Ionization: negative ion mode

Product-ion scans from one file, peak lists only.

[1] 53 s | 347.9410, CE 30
m/e abundance
72.5705 999
96.8567 838
96.8635 688

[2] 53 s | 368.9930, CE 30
m/e abundance
368.9933 999
252.9811 996
183.0127 720

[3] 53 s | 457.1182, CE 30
m/e abundance
115.0006 999
96.8614 295
71.0116 166
72.9071 161

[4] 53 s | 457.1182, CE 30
m/e abundance
115.0005 999
72.9111 269
71.0115 255

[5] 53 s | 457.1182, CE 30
m/e abundance
115.0011 999
71.0116 222

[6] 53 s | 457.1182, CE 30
m/e abundance
115.0005 999
96.8611 553

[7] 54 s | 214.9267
m/e abundance
214.9267 999

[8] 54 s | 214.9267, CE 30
m/e abundance
115.9180 999
116.9256 673
99.9230 191
100.9309 174
170.9358 149
126.9460 58
214.9261 31
84.9361 17
71.0115 13

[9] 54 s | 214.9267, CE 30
m/e abundance
115.9179 999
116.9256 640
99.9231 202
100.9308 198
170.9357 162
126.9459 76
214.9264 35
96.8589 30
84.9360 26
71.0114 18

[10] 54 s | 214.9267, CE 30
m/e abundance
115.9179 999
116.9256 608
99.9229 213
100.9309 175
170.9358 144
126.9460 67
214.9267 35
84.9363 18
169.9281 15

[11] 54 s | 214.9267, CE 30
m/e abundance
115.9178 999
116.9256 676
100.9309 239
99.9232 228
126.9456 216
170.9360 210
96.8609 62

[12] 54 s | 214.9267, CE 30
m/e abundance
115.9178 999
116.9257 690
126.9458 399
99.9230 291
100.9310 210
170.9360 187
